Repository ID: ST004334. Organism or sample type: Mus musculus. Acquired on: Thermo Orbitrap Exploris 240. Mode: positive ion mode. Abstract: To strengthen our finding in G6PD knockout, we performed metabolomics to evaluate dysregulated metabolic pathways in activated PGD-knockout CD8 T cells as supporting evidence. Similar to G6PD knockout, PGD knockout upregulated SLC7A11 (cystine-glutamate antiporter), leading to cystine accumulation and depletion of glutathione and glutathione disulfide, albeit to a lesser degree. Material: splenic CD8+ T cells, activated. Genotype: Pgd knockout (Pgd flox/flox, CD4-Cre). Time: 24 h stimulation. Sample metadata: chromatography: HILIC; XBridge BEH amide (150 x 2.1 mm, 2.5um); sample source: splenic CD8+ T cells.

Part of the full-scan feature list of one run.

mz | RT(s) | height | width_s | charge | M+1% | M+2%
123.055 | 239 | 1.9e6 | 4 | - | - | -
754.540 | 239 | 1.2e6 | 5 | 1 | 42 | -
202.078 | 239 | 7.3e5 | 178 | - | - | -
758.570 | 240 | 1.0e7 | 6 | 1 | 48 | -
786.600 | 240 | 7.6e6 | 7 | 1 | 43 | 20
713.068 | 240 | 1.5e6 | 6 | 1 | 8 | -
756.556 | 240 | 1.4e6 | 5 | 1 | 48 | -
711.071 | 240 | 1.3e6 | 6 | 1 | 8 | -
730.540 | 240 | 1.2e6 | 6 | 1 | 41 | -
760.585 | 241 | 2.0e7 | 8 | 1 | 46 | 15
732.555 | 241 | 9.3e6 | 7 | 1 | 45 | -
746.571 | 241 | 1.8e6 | 7 | 1 | 43 | 12
746.606 | 241 | 1.0e6 | 15 | 1 | 47 | 14
734.569 | 243 | 5.2e6 | 13 | 1 | 37 | 13
704.524 | 243 | 8.5e5 | 7 | 1 | 38 | -
706.539 | 244 | 3.6e6 | 10 | 1 | 41 | 16
720.555 | 244 | 8.1e5 | 11 | 1 | 42 | 14
367.180 | 246 | 1.8e6 | 10 | 1 | 19 | 2
123.055 | 247 | 3.7e7 | 8 | 1 | 7 | -
176.074 | 247 | 2.2e6 | 13 | 1 | 7 | -
331.109 | 247 | 1.3e6 | 12 | 1 | 15 | 3
200.237 | 249 | 2.3e7 | 44 | 1 | 14 | -
904.591 | 249 | 7.8e5 | 11 | 1 | 51 | 17
281.095 | 250 | 7.7e5 | 15 | 1 | 12 | 5
194.081 | 254 | 1.5e6 | 16 | 1 | 9 | -
270.315 | 258 | 3.3e6 | 12 | 1 | 20 | 1
151.096 | 258 | 1.3e6 | 44 | 1 | 5 | -
304.300 | 258 | 1.0e6 | 46 | 1 | 21 | -
315.144 | 260 | 8.3e5 | 10 | 1 | 14 | -
298.097 | 267 | 1.1e6 | 14 | 1 | 17 | 5
170.081 | 268 | 3.9e6 | 28 | - | - | -
157.133 | 269 | 1.7e6 | 20 | - | - | -
139.123 | 269 | 1.2e6 | 18 | - | - | -
122.096 | 271 | 1.6e6 | 14 | - | - | -
202.180 | 278 | 5.0e6 | 12 | - | - | -
122.096 | 283 | 1.8e6 | 10 | - | - | -
202.180 | 288 | 6.1e6 | 14 | 1 | 12 | -
122.096 | 288 | 1.9e6 | 13 | - | - | -
164.143 | 288 | 8.6e5 | 50 | - | - | -
150.128 | 291 | 8.2e5 | 22 | - | - | -
122.096 | 301 | 1.9e6 | 17 | - | - | -
171.149 | 304 | 1.0e6 | 55 | - | - | -
150.128 | 310 | 8.6e5 | 27 | - | - | -
122.096 | 318 | 1.9e6 | 8 | - | - | -
122.096 | 322 | 2.0e6 | 14 | - | - | -
164.143 | 322 | 9.0e5 | 54 | - | - | -
171.149 | 329 | 3.7e6 | 29 | 1 | 9 | -
170.081 | 337 | 6.4e6 | 40 | 1 | 9 | -
152.071 | 337 | 9.0e5 | 47 | - | - | -
157.134 | 340 | 1.8e6 | 17 | - | - | -
178.159 | 343 | 7.2e5 | 27 | - | - | -
150.128 | 344 | 8.4e5 | 27 | - | - | -
122.096 | 347 | 2.0e6 | 11 | - | - | -
122.096 | 352 | 2.0e6 | 5 | - | - | -
122.096 | 354 | 2.0e6 | 5 | - | - | -
164.143 | 359 | 8.7e5 | 6 | - | - | -
122.096 | 361 | 2.1e6 | 5 | - | - | -
139.123 | 366 | 7.3e5 | 22 | - | - | -
122.096 | 368 | 2.2e6 | 20 | - | - | -
167.093 | 374 | 1.7e6 | 42 | 1 | 7 | -
179.041 | 374 | 8.5e5 | 21 | - | - | -
178.159 | 380 | 7.5e5 | 26 | - | - | -
177.044 | 384 | 1.1e6 | 26 | - | - | -
179.040 | 386 | 1.1e6 | 12 | - | - | -
150.128 | 387 | 9.0e5 | 54 | - | - | -
122.096 | 391 | 2.4e6 | 17 | - | - | -
164.143 | 395 | 9.3e5 | 48 | - | - | -
178.159 | 395 | 7.7e5 | 22 | - | - | -
122.096 | 397 | 2.5e6 | 11 | - | - | -
130.159 | 402 | 1.2e6 | 15 | - | - | -
524.371 | 411 | 6.3e6 | 5 | 1 | 29 | 5
643.226 | 411 | 1.5e6 | 5 | 1 | 34 | 6
669.205 | 411 | 8.4e5 | 4 | 1 | 35 | -
496.340 | 412 | 8.4e6 | 4 | 1 | 27 | 5
130.159 | 412 | 6.5e6 | 9 | 1 | 11 | -
177.043 | 412 | 3.2e6 | 10 | - | - | -
522.356 | 412 | 2.5e6 | 4 | 1 | 29 | -
194.081 | 412 | 2.3e6 | 5 | 1 | 10 | -
195.123 | 414 | 6.3e6 | 13 | 1 | 8 | 1
239.149 | 414 | 6.0e6 | 10 | 1 | 11 | 1
300.202 | 414 | 3.2e6 | 9 | 1 | 12 | 1
344.228 | 414 | 2.0e6 | 8 | 1 | 15 | 1
283.175 | 414 | 1.8e6 | 8 | 1 | 11 | -
256.175 | 414 | 1.5e6 | 10 | 1 | 10 | -
217.105 | 414 | 9.5e5 | 13 | 1 | 6 | -
261.131 | 414 | 9.3e5 | 9 | 1 | 8 | -
130.159 | 416 | 7.6e6 | 12 | 1 | 9 | -
177.043 | 419 | 4.1e6 | 7 | - | - | -
713.067 | 420 | 1.4e7 | 32 | 1 | 16 | 78
711.070 | 420 | 1.1e7 | 33 | 1 | 17 | -
709.074 | 420 | 5.4e6 | 35 | 1 | 16 | -
179.040 | 420 | 4.1e6 | 19 | - | - | -
338.050 | 420 | 2.3e6 | 18 | - | - | -
340.047 | 420 | 1.9e6 | 17 | - | - | -
553.059 | 420 | 1.3e6 | 17 | - | - | -
707.077 | 420 | 1.3e6 | 30 | 1 | 9 | -
716.062 | 420 | 1.2e6 | 27 | - | - | -
336.053 | 420 | 1.1e6 | 17 | - | - | -
721.055 | 420 | 7.5e5 | 32 | 1 | 5 | 23
342.044 | 420 | 7.4e5 | 17 | - | - | -
717.060 | 421 | 5.9e6 | 33 | 1 | 8 | 41
181.038 | 421 | 1.3e6 | 19 | - | - | -
552.060 | 421 | 1.3e6 | 17 | - | - | -
554.057 | 421 | 1.0e6 | 18 | - | - | -
285.047 | 421 | 1.0e6 | 18 | - | - | -
551.062 | 421 | 9.1e5 | 17 | - | - | -
873.076 | 421 | 7.7e5 | 16 | - | - | -
874.074 | 421 | 7.4e5 | 17 | 1 | 87 | 66
528.180 | 423 | 1.7e6 | 20 | 1 | 29 | 4
136.048 | 434 | 9.8e5 | 5 | 1 | 2 | -
227.125 | 438 | 3.2e6 | 10 | 1 | 8 | -
136.048 | 438 | 1.1e6 | 10 | 1 | 2 | -
178.123 | 439 | 9.9e5 | 7 | - | - | -
203.015 | 455 | 7.6e5 | 6 | 1 | 2 | -
137.068 | 471 | 7.8e5 | 9 | - | - | -
158.154 | 474 | 8.2e5 | 22 | 1 | 8 | -
137.069 | 477 | 8.0e5 | 10 | 1 | 3 | -
144.982 | 481 | 7.5e5 | 12 | - | - | -
246.170 | 482 | 8.1e5 | 21 | 1 | 10 | -
195.123 | 489 | 4.4e6 | 27 | - | - | -
300.202 | 489 | 1.2e6 | 125 | 1 | 12 | -
256.175 | 489 | 8.0e5 | 99 | 1 | 9 | -
120.081 | 490 | 7.3e5 | 3 | - | - | -
335.106 | 492 | 2.4e7 | 13 | 1 | 18 | 4
375.099 | 492 | 1.7e6 | 17 | 1 | 16 | 4
393.159 | 492 | 1.6e6 | 13 | 1 | 20 | 4
353.116 | 493 | 2.4e7 | 13 | 1 | 19 | 4
411.170 | 493 | 2.2e6 | 10 | 1 | 19 | 4
220.118 | 494 | 6.5e6 | 8 | 1 | 9 | 1
242.100 | 495 | 4.7e6 | 8 | 1 | 10 | 1
278.171 | 496 | 1.4e6 | 9 | 1 | 11 | -
120.081 | 499 | 7.1e6 | 8 | - | - | -
205.097 | 501 | 3.7e6 | 17 | 1 | 12 | -
188.070 | 501 | 2.9e6 | 17 | - | - | -
166.086 | 504 | 1.4e7 | 21 | 1 | 10 | -
120.081 | 505 | 6.8e6 | 11 | 1 | 10 | -
120.081 | 514 | 3.7e6 | 11 | - | - | -
232.154 | 516 | 2.7e6 | 24 | 1 | 12 | 4
132.102 | 517 | 1.1e7 | 6 | - | - | -
179.035 | 521 | 9.9e5 | 17 | - | - | -
120.081 | 522 | 2.3e6 | 4 | - | - | -
687.215 | 522 | 1.2e6 | 52 | 1 | 37 | 5
120.081 | 525 | 2.0e6 | 10 | - | - | -
132.102 | 527 | 2.8e7 | 15 | 1 | 6 | -
132.102 | 531 | 2.8e7 | 11 | 1 | 7 | -
281.074 | 534 | 9.9e5 | 10 | 1 | 11 | -
797.245 | 534 | 8.1e5 | 8 | 1 | 33 | 10
303.056 | 534 | 7.9e5 | 24 | 1 | 11 | -
152.032 | 534 | 7.4e5 | 10 | 1 | 4 | -
198.087 | 535 | 2.0e6 | 15 | 1 | 9 | 1
239.149 | 541 | 2.2e6 | 67 | - | - | -
132.102 | 546 | 2.3e7 | 11 | 1 | 7 | -
195.123 | 552 | 2.4e6 | 9 | - | - | -
132.102 | 559 | 2.8e7 | 5 | 1 | 7 | -
132.102 | 563 | 2.7e7 | 12 | 1 | 0 | -
179.035 | 563 | 1.2e6 | 25 | 1 | 4 | -
179.035 | 567 | 1.2e6 | 5 | - | - | -
158.118 | 567 | 7.5e5 | 9 | 1 | 8 | -
158.118 | 572 | 8.6e5 | 10 | 1 | 7 | -
218.139 | 574 | 2.2e6 | 21 | 1 | 10 | 1
150.058 | 576 | 3.7e6 | 26 | 1 | 5 | 4
133.032 | 576 | 8.3e5 | 22 | - | - | -
176.139 | 579 | 4.6e6 | 6 | - | - | -
132.102 | 585 | 3.9e6 | 7 | - | - | -
134.118 | 589 | 7.6e5 | 15 | 1 | 3 | -
132.102 | 591 | 2.6e6 | 6 | - | - | -
303.056 | 591 | 7.9e5 | 28 | 1 | 10 | 1
176.139 | 596 | 8.8e6 | 21 | 1 | 8 | 1
281.074 | 601 | 1.0e6 | 17 | 1 | 9 | 1
165.054 | 601 | 8.8e5 | 7 | - | - | -
182.081 | 602 | 3.5e6 | 44 | - | - | -
203.053 | 602 | 7.7e5 | 17 | - | - | -
130.050 | 604 | 7.4e5 | 7 | 1 | 2 | -
203.053 | 610 | 1.1e6 | 8 | 1 | 4 | -
165.053 | 610 | 8.8e5 | 6 | - | - | -
126.022 | 611 | 1.3e6 | 4 | - | - | -
179.035 | 614 | 1.1e6 | 15 | 1 | 2 | 43
165.054 | 614 | 1.0e6 | 16 | - | - | -
126.022 | 620 | 4.6e6 | 9 | - | - | -
198.025 | 622 | 1.3e6 | 24 | - | - | -
126.022 | 625 | 5.3e6 | 6 | - | - | -
335.106 | 625 | 2.1e6 | 11 | 1 | 17 | 3
144.982 | 628 | 1.1e6 | 8 | - | - | -
195.123 | 629 | 3.3e6 | 14 | - | - | -
198.025 | 630 | 6.7e6 | 5 | 1 | 6 | 11
197.053 | 630 | 2.1e6 | 6 | 1 | 4 | -
184.072 | 631 | 2.9e6 | 6 | 1 | 6 | -
175.071 | 631 | 1.7e6 | 6 | 1 | 5 | -
353.083 | 631 | 1.4e6 | 6 | 1 | 11 | 7
180.999 | 631 | 7.8e5 | 4 | 1 | 4 | 6
126.022 | 632 | 2.4e7 | 7 | 1 | 2 | 4
251.036 | 632 | 2.7e6 | 7 | 1 | 3 | 8
228.098 | 632 | 2.6e6 | 7 | 1 | 8 | -
148.004 | 632 | 8.0e5 | 19 | - | - | -
165.054 | 632 | 7.8e5 | 22 | 1 | 8 | -
239.149 | 633 | 2.6e6 | 62 | - | - | -
300.202 | 633 | 1.1e6 | 17 | 1 | 12 | 1
243.101 | 633 | 7.8e5 | 7 | 1 | 7 | 3
229.154 | 648 | 1.1e6 | 25 | 1 | 10 | -
205.067 | 660 | 8.5e6 | 18 | 1 | 7 | 1
239.148 | 660 | 2.9e6 | 19 | - | - | -
204.123 | 661 | 1.6e7 | 22 | 1 | 10 | 2
256.175 | 661 | 7.5e5 | 33 | 1 | 9 | -
300.201 | 662 | 1.3e6 | 36 | - | - | -
203.052 | 668 | 4.1e6 | 43 | 1 | 7 | 22
198.097 | 678 | 1.6e6 | 25 | 1 | 4 | 25
174.123 | 681 | 1.1e6 | 20 | 1 | 5 | -
205.060 | 692 | 8.2e5 | 25 | - | - | -
204.134 | 698 | 2.2e6 | 17 | 1 | 8 | -
199.044 | 702 | 1.1e6 | 8 | 1 | 2 | -
177.062 | 702 | 7.4e5 | 8 | 1 | 2 | -
144.982 | 707 | 8.3e5 | 12 | - | - | -
144.982 | 728 | 1.2e6 | 21 | - | - | -
151.096 | 728 | 8.2e5 | 102 | - | - | -
144.982 | 734 | 1.2e6 | 7 | - | - | -
151.096 | 736 | 8.5e5 | 7 | - | - | -
151.096 | 747 | 9.0e5 | 19 | - | - | -
132.065 | 750 | 1.9e7 | 8 | 1 | 5 | -
194.102 | 750 | 2.0e6 | 21 | - | - | -
195.123 | 751 | 4.5e6 | 126 | - | - | -
132.066 | 752 | 2.1e7 | 5 | 1 | 5 | -
242.077 | 752 | 1.4e6 | 9 | 1 | 8 | -
132.069 | 755 | 3.4e7 | 5 | - | - | -
132.071 | 756 | 1.6e7 | 5 | - | - | -
133.080 | 756 | 1.5e6 | 5 | - | - | -
132.072 | 758 | 3.9e7 | 4 | - | - | -
132.073 | 762 | 1.1e6 | 9 | - | - | -
132.075 | 764 | 7.2e7 | 14 | 1 | 4 | -
263.146 | 766 | 1.1e6 | 11 | 1 | 8 | -
132.076 | 767 | 7.3e7 | 7 | 1 | 4 | -
195.123 | 768 | 4.9e6 | 13 | - | - | -
175.108 | 768 | 9.2e5 | 8 | 1 | 8 | -
132.068 | 771 | 8.2e6 | 6 | 1 | 10 | -
132.070 | 771 | 1.2e6 | 6 | - | - | -
132.066 | 774 | 1.6e7 | 9 | 1 | 5 | -
175.108 | 774 | 1.2e6 | 11 | 1 | 6 | -
151.096 | 774 | 9.4e5 | 40 | - | - | -
194.102 | 775 | 3.3e6 | 11 | 1 | 7 | 1
384.089 | 775 | 8.0e5 | 9 | 1 | 13 | 9
162.112 | 777 | 6.2e7 | 9 | 1 | 8 | 1
183.074 | 777 | 2.0e6 | 8 | 1 | 6 | -
144.982 | 777 | 1.3e6 | 41 | - | - | -
203.139 | 777 | 1.3e6 | 9 | 1 | 8 | -
176.092 | 777 | 1.3e6 | 11 | 1 | 7 | -
146.092 | 778 | 2.2e6 | 8 | 1 | 3 | 21
129.066 | 778 | 1.6e6 | 4 | 1 | 11 | 1
132.102 | 778 | 1.1e6 | 11 | 1 | 5 | -
130.050 | 779 | 4.5e6 | 5 | - | - | -
161.092 | 779 | 2.1e6 | 9 | 1 | 4 | -
170.092 | 779 | 1.2e6 | 4 | - | - | -
162.115 | 779 | 1.2e6 | 7 | - | - | -
195.123 | 781 | 5.2e6 | 18 | - | - | -
239.149 | 781 | 3.8e6 | 140 | 1 | 10 | -
355.011 | 781 | 3.2e6 | 6 | 1 | 10 | 56
300.202 | 781 | 1.6e6 | 71 | - | - | -
359.007 | 781 | 1.1e6 | 6 | 1 | 9 | -
129.066 | 782 | 4.8e6 | 9 | 1 | 4 | -
170.092 | 782 | 2.3e6 | 12 | 1 | 6 | -
344.228 | 782 | 8.9e5 | 73 | - | - | -
130.050 | 784 | 3.4e7 | 12 | 1 | 0 | -
148.060 | 784 | 3.2e7 | 8 | 1 | 6 | 1
131.053 | 784 | 1.8e6 | 13 | 1 | 4 | -
147.076 | 786 | 5.2e7 | 14 | 1 | 5 | -
133.061 | 787 | 2.8e6 | 6 | 1 | 4 | -
169.058 | 787 | 2.7e6 | 9 | 1 | 5 | -
134.045 | 789 | 2.1e6 | 4 | - | - | -
217.129 | 789 | 7.8e5 | 8 | 1 | 8 | -
203.114 | 794 | 1.2e7 | 8 | 1 | 7 | 1
134.045 | 794 | 3.7e6 | 15 | 1 | 4 | 1
249.986 | 796 | 2.0e6 | 17 | 1 | 6 | 38
229.155 | 796 | 1.3e6 | 8 | 1 | 10 | -
146.118 | 798 | 9.3e5 | 4 | - | - | -
146.118 | 802 | 3.5e6 | 6 | 1 | 5 | 4
130.050 | 802 | 2.7e6 | 9 | - | - | -
216.063 | 802 | 8.7e5 | 6 | 1 | 4 | -
147.076 | 803 | 3.6e6 | 8 | - | - | -
336.087 | 803 | 1.8e6 | 6 | 1 | 6 | 3
258.110 | 804 | 7.6e7 | 6 | 1 | 9 | 1
293.098 | 804 | 2.4e6 | 9 | 1 | 10 | 1
176.103 | 805 | 2.7e6 | 13 | 1 | 6 | 1
159.076 | 805 | 1.7e6 | 12 | 1 | 6 | -
280.092 | 805 | 7.6e5 | 7 | 1 | 8 | -
331.045 | 807 | 3.6e6 | 6 | 1 | 10 | -
315.080 | 807 | 2.4e6 | 6 | 1 | 11 | -
160.133 | 808 | 5.2e6 | 8 | 1 | 9 | -
161.092 | 808 | 4.8e6 | 8 | 1 | 6 | -
175.108 | 810 | 2.1e6 | 8 | 1 | 5 | -
664.116 | 812 | 1.2e6 | 8 | 1 | 30 | 10
241.031 | 813 | 4.8e6 | 23 | 1 | 5 | -
263.013 | 813 | 9.8e5 | 8 | 1 | 3 | 6
130.050 | 817 | 1.8e6 | 19 | - | - | -
144.982 | 817 | 1.4e6 | 8 | - | - | -
293.098 | 820 | 9.1e5 | 7 | - | - | -
218.125 | 822 | 8.1e5 | 7 | 1 | 4 | -
144.982 | 823 | 1.5e6 | 16 | - | - | -
186.016 | 823 | 1.1e6 | 7 | 1 | 2 | -
259.021 | 824 | 6.1e6 | 9 | 1 | 7 | 15
508.002 | 824 | 5.2e6 | 7 | 1 | 20 | 10
427.095 | 824 | 2.8e6 | 9 | 1 | 15 | 8
483.015 | 824 | 1.3e6 | 9 | 1 | 14 | 47
277.032 | 824 | 1.1e6 | 6 | 1 | 5 | 12
170.058 | 826 | 9.3e6 | 6 | 1 | 4 | 1
195.123 | 826 | 5.1e6 | 39 | - | - | -
247.094 | 826 | 1.5e6 | 4 | 1 | 16 | 5
151.096 | 826 | 9.8e5 | 26 | - | - | -
502.002 | 827 | 8.0e5 | 7 | 1 | 23 | 13
484.976 | 827 | 7.2e5 | 7 | 1 | 21 | 12
227.114 | 830 | 8.8e5 | 8 | 1 | 6 | -
147.076 | 832 | 1.7e6 | 6 | - | - | -
130.050 | 832 | 1.0e6 | 13 | - | - | -
256.175 | 839 | 9.8e5 | 21 | 1 | 11 | -
151.096 | 841 | 1.3e6 | 26 | 1 | 5 | 1
132.102 | 841 | 8.3e5 | 51 | - | - | -
184.073 | 842 | 7.0e7 | 10 | 1 | 6 | 1
262.051 | 842 | 3.7e6 | 11 | 1 | 4 | 3
286.087 | 842 | 9.2e5 | 10 | 1 | 6 | 3
144.982 | 843 | 1.1e6 | 4 | - | - | -
195.123 | 848 | 5.5e6 | 23 | - | - | -
239.149 | 848 | 3.7e6 | 77 | - | - | -
144.982 | 852 | 1.2e6 | 18 | - | - | -
156.077 | 867 | 1.2e6 | 11 | 1 | 5 | -
315.152 | 867 | 7.4e5 | 7 | 1 | 9 | -
176.875 | 872 | 7.7e5 | 6 | - | - | -
144.982 | 876 | 8.9e5 | 35 | - | - | -
189.052 | 885 | 1.3e6 | 25 | - | - | -
136.940 | 889 | 4.3e6 | 10 | - | - | -
176.875 | 894 | 1.2e7 | 15 | - | - | -
321.131 | 894 | 1.8e6 | 37 | 1 | 13 | -
138.938 | 894 | 7.4e5 | 13 | 1 | 2 | -
233.078 | 895 | 4.9e6 | 35 | 1 | 9 | 7
178.873 | 895 | 2.7e6 | 16 | 1 | 1 | 7
212.852 | 895 | 1.1e6 | 21 | - | - | -
174.896 | 895 | 1.0e6 | 23 | - | - | -
160.901 | 895 | 8.3e5 | 20 | - | - | -
277.105 | 896 | 4.0e6 | 36 | 1 | 11 | 7
314.787 | 896 | 9.0e5 | 25 | 1 | 2 | 36
232.842 | 898 | 1.1e6 | 23 | - | - | -
136.940 | 899 | 5.0e6 | 24 | - | - | -
195.123 | 899 | 1.7e6 | 13 | - | - | -
189.052 | 899 | 1.2e6 | 12 | - | - | -
138.938 | 902 | 7.7e5 | 9 | - | - | -
144.927 | 905 | 1.2e6 | 4 | - | - | -
298.814 | 905 | 7.3e5 | 8 | 1 | 2 | 27
216.868 | 906 | 1.0e6 | 8 | - | - | -
160.901 | 908 | 7.8e6 | 10 | 1 | 1 | 15
144.927 | 908 | 6.0e6 | 3 | - | - | -
282.840 | 908 | 9.6e5 | 8 | 1 | 2 | 19
128.953 | 909 | 2.6e6 | 3 | - | - | -
218.943 | 909 | 1.7e6 | 12 | 1 | 2 | 13
200.894 | 909 | 1.3e6 | 9 | - | - | -
266.866 | 911 | 1.6e6 | 9 | 1 | 2 | 12
120.966 | 911 | 8.4e5 | 7 | - | - | -
180.904 | 911 | 7.5e5 | 10 | - | - | -
300.946 | 912 | 8.4e5 | 11 | 1 | 5 | 11
184.920 | 913 | 2.1e6 | 11 | - | - | -
144.927 | 914 | 1.1e7 | 6 | 1 | 1 | 7
250.892 | 914 | 3.2e6 | 10 | 1 | 1 | 5
274.910 | 914 | 2.0e6 | 5 | - | - | -
290.884 | 914 | 1.2e6 | 9 | - | - | -
202.969 | 917 | 4.3e6 | 18 | 1 | 4 | 6
242.962 | 917 | 3.2e6 | 16 | 1 | 3 | 5
266.923 | 917 | 2.1e6 | 13 | - | - | -
332.895 | 917 | 9.3e5 | 12 | 1 | 4 | 6
348.926 | 917 | 8.5e5 | 14 | 1 | 5 | -
168.946 | 918 | 3.8e6 | 17 | - | - | -
120.966 | 918 | 1.0e6 | 12 | - | - | -
274.911 | 919 | 2.7e6 | 12 | - | - | -
340.882 | 919 | 1.1e6 | 13 | - | - | -
414.898 | 919 | 7.5e5 | 14 | - | - | -
284.973 | 920 | 6.9e6 | 20 | 1 | 6 | 6
234.918 | 920 | 6.5e6 | 17 | 1 | 2 | -
318.900 | 920 | 1.6e6 | 15 | - | - | -
308.934 | 921 | 2.4e6 | 17 | 1 | 5 | 6
366.976 | 921 | 2.3e6 | 22 | 1 | 8 | -
390.937 | 921 | 1.5e6 | 17 | - | - | -
128.952 | 921 | 1.3e6 | 6 | - | - | -
472.940 | 922 | 8.1e5 | 20 | - | - | -
422.886 | 923 | 8.4e5 | 20 | - | - | -
448.979 | 924 | 1.4e6 | 26 | 1 | 12 | -
173.078 | 925 | 1.3e6 | 31 | - | - | -
400.903 | 925 | 1.2e6 | 19 | - | - | -
504.889 | 925 | 8.4e5 | 27 | - | - | -
460.925 | 926 | 7.6e5 | 35 | - | - | -
186.995 | 927 | 9.8e7 | 10 | - | - | -
128.954 | 927 | 4.9e7 | 12 | - | - | -
144.985 | 927 | 4.4e6 | 10 | - | - | -
186.990 | 929 | 9.1e5 | 11 | - | - | -
128.954 | 930 | 4.8e7 | 7 | - | - | -
481.917 | 931 | 8.0e5 | 31 | - | - | -
458.946 | 932 | 2.5e6 | 33 | - | - | -
542.928 | 932 | 9.1e5 | 35 | - | - | -
128.954 | 935 | 4.5e7 | 4 | - | - | -
186.995 | 937 | 1.3e8 | 10 | - | - | -
414.956 | 937 | 3.1e6 | 35 | - | - | -
254.983 | 940 | 1.4e6 | 28 | - | - | -
268.991 | 941 | 1.9e6 | 26 | - | - | -
820.921 | 941 | 9.8e5 | 23 | - | - | -
226.988 | 942 | 3.9e7 | 35 | 1 | 4 | -
144.985 | 942 | 5.7e6 | 26 | - | - | -
540.949 | 942 | 3.3e6 | 31 | 1 | 11 | -
